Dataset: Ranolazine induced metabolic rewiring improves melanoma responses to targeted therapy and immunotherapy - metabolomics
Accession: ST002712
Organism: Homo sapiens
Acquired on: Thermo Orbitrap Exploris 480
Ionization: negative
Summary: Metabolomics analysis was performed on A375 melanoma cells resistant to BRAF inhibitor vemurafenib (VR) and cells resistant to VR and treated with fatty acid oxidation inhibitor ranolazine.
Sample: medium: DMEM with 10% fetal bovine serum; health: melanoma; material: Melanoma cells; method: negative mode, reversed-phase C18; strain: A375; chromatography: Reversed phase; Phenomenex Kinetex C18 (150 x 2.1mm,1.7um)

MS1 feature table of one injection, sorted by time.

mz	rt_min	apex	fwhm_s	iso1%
86.173	2.79	7.6e4	5	-
367.236	2.79	7.1e4	3	-
133.992	2.79	7.1e4	4	-
538.377	2.79	7.0e4	5	-
392.300	2.79	6.4e4	2	-
241.073	2.79	5.5e4	6	-
721.502	2.79	3.4e5	3	43
135.945	2.79	2.1e5	14	-
671.466	2.79	1.1e5	5	-
890.564	2.79	8.9e4	2	-
671.565	2.79	7.9e4	4	-
255.088	2.79	6.7e4	3	-
185.118	2.79	5.7e4	5	-
175.080	2.79	5.5e4	4	-
162.914	2.79	5.3e4	3	-
265.148	2.80	5.4e5	35	19
217.854	2.80	2.4e5	11	-
196.028	2.80	2.1e5	3	-
953.537	2.80	1.3e5	4	43
327.180	2.80	1.3e5	4	-
200.986	2.80	1.1e5	2	-
160.937	2.80	9.2e4	8	-
279.127	2.80	7.6e4	5	-
98.618	2.80	5.0e5	3	-
967.553	2.80	1.9e5	2	51
83.058	2.80	1.1e5	3	-
343.171	2.80	9.3e4	9	-
699.497	2.80	9.2e4	5	-
277.184	2.80	8.8e4	6	-
291.200	2.80	7.5e4	6	-
98.729	2.80	7.3e4	3	-
231.087	2.80	6.7e4	4	-
937.581	2.80	6.6e4	4	-
353.200	2.80	6.4e4	6	-
914.576	2.80	5.3e4	7	-
889.561	2.81	4.2e5	3	-
279.233	2.81	2.7e5	4	21
256.997	2.81	1.4e5	7	-
847.443	2.81	9.5e4	4	-
223.028	2.81	7.8e4	1	-
411.348	2.81	8.5e4	2	-
207.051	2.81	5.9e4	2	-
381.259	2.81	5.5e4	3	-
326.188	2.82	3.2e5	7	-
457.226	2.82	2.4e5	4	26
85.949	2.82	2.1e5	3	-
873.459	2.82	1.6e5	3	54
419.151	2.82	1.2e5	5	-
443.260	2.82	1.2e5	2	-
86.060	2.82	9.0e4	3	-
875.475	2.82	8.3e4	4	-
778.559	2.82	6.7e4	4	-
201.113	2.82	6.3e4	5	-
369.258	2.82	6.3e4	2	-
119.933	2.82	6.1e4	5	-
680.549	2.82	5.9e4	2	-
885.504	2.82	3.8e5	4	-
571.512	2.82	2.7e5	2	48
194.906	2.82	2.0e5	6	-
152.002	2.82	1.5e5	5	-
125.900	2.82	7.6e4	6	-
111.000	2.82	6.5e4	2	-
110.976	2.82	5.6e4	3	-
395.283	2.82	5.4e4	2	-
401.291	2.83	1.3e5	2	-
137.987	2.83	1.1e5	7	-
201.957	2.83	8.2e4	2	-
98.025	2.83	7.5e4	17	-
613.560	2.83	7.3e4	2	-
337.205	2.83	6.8e4	2	-
415.307	2.83	2.1e5	2	-
102.957	2.83	5.2e4	2	-
899.566	2.83	4.1e5	6	52
257.103	2.83	6.7e4	2	-
159.067	2.84	1.8e5	1	-
157.051	2.84	1.7e5	2	-
800.553	2.84	6.9e4	2	-
875.556	2.84	1.1e5	1	-
131.035	2.84	7.1e4	3	-
97.574	2.84	6.5e4	1	-
468.290	2.85	2.7e5	5	-
91.312	2.85	1.4e5	4	-
117.019	2.85	8.7e4	3	-
299.259	2.85	7.1e5	2	-
473.385	2.85	6.5e5	4	-
557.479	2.85	5.6e5	2	39
407.266	2.85	4.6e5	4	-
701.503	2.85	3.3e5	2	-
449.258	2.85	2.9e5	4	33
786.673	2.85	2.0e5	4	-
551.362	2.85	1.9e5	4	-
487.400	2.85	1.6e5	4	-
97.574	2.85	1.5e5	2	-
609.510	2.85	1.4e5	4	-
185.118	2.85	8.5e4	2	-
339.327	2.85	6.1e4	2	-
617.482	2.86	2.6e5	4	58
349.275	2.86	1.0e5	2	-
585.510	2.86	7.0e5	4	43
533.352	2.86	6.5e5	4	47
73.283	2.86	5.4e5	2	-
390.278	2.86	2.6e5	4	-
73.395	2.86	2.0e5	1	-
329.270	2.86	1.3e5	2	-
168.034	2.86	1.2e5	4	-
701.521	2.87	6.7e5	2	51
613.541	2.87	6.4e5	4	-
97.323	2.87	6.0e5	4	-
803.662	2.87	4.1e5	2	60
627.521	2.87	3.8e5	1	-
655.534	2.87	3.4e5	2	-
785.670	2.87	2.9e5	3	-
93.819	2.87	2.7e5	3	-
845.618	2.87	2.3e5	2	-
846.621	2.87	2.3e5	2	-
763.609	2.87	2.3e5	2	-
474.388	2.87	2.1e5	3	-
392.265	2.87	2.0e5	2	-
433.333	2.87	1.7e5	2	-
97.322	2.87	1.5e5	3	-
702.506	2.87	1.3e5	2	-
533.334	2.87	1.0e5	2	-
368.254	2.87	9.4e4	4	-
203.082	2.87	4.0e5	2	-
660.568	2.87	2.0e5	4	-
914.575	2.87	1.9e5	5	-
799.550	2.87	1.8e5	5	-
101.286	2.87	1.7e5	2	-
227.401	2.87	7.1e5	2	-
106.041	2.87	6.9e5	2	-
159.067	2.87	5.5e5	1	-
187.062	2.87	2.3e5	2	-
173.083	2.87	2.1e5	2	-
341.197	2.87	1.9e5	1	-
468.136	2.87	7.8e4	8	-
213.077	2.87	7.6e4	3	-
611.384	2.88	2.4e5	4	-
269.212	2.88	9.2e4	4	-
776.553	2.89	6.9e5	2	-
326.188	2.89	4.8e5	5	-
194.049	2.89	4.7e5	4	-
693.471	2.89	3.6e5	2	-
614.545	2.89	2.9e5	4	-
645.450	2.89	2.3e5	6	-
101.286	2.89	2.2e5	2	-
611.329	2.89	1.9e5	2	-
91.312	2.89	1.9e5	4	-
305.249	2.89	1.6e5	2	-
715.610	2.89	1.5e5	1	-
673.481	2.89	1.5e5	2	-
196.028	2.89	1.5e5	7	-
583.494	2.89	1.5e5	4	-
599.526	2.89	1.4e5	2	-
101.397	2.89	1.3e5	3	-
619.435	2.89	1.2e5	3	-
848.538	2.89	9.0e4	4	-
221.082	2.89	8.1e4	2	-
271.228	2.89	7.8e4	4	-
89.024	2.89	3.6e5	16	-
285.083	2.89	2.0e5	7	-
597.368	2.89	1.2e5	4	-
259.013	2.89	1.0e5	2	-
135.971	2.89	1.0e5	17	-
203.087	2.89	1.0e5	3	-
160.911	2.89	7.0e4	14	-
288.073	2.90	2.1e5	5	-
800.553	2.90	1.2e5	2	-
137.987	2.90	1.1e5	2	-
152.002	2.90	9.8e4	11	-
745.503	2.90	6.8e5	4	43
874.553	2.90	4.6e5	5	-
579.357	2.90	1.6e5	9	-
943.553	2.90	1.5e5	3	-
160.937	2.90	1.1e5	4	-
200.986	2.90	7.8e4	13	-
103.004	2.90	7.1e4	3	-
699.497	2.90	6.6e4	4	-
135.945	2.91	1.4e5	24	-
327.254	2.91	1.3e5	2	-
309.174	2.91	8.2e4	11	-
935.460	2.92	1.5e5	4	73
929.537	2.92	6.3e4	3	-
92.838	2.92	5.1e5	4	-
95.840	2.92	3.9e5	5	-
194.049	2.92	2.8e5	7	-
267.233	2.92	2.7e5	2	-
389.325	2.92	2.3e5	1	-
92.949	2.92	2.0e5	6	-
875.557	2.92	1.5e5	5	-
597.510	2.92	1.3e5	1	-
122.976	2.92	1.2e5	18	-
325.079	2.92	8.4e4	3	-
137.941	2.92	7.7e4	8	-
218.852	2.92	5.4e4	5	-
217.854	2.92	2.4e5	5	-
403.325	2.92	1.7e5	4	-
187.098	2.92	7.9e4	12	-
732.482	2.92	5.4e4	3	-
73.029	2.92	5.3e4	2	-
311.175	2.92	5.3e4	2	-
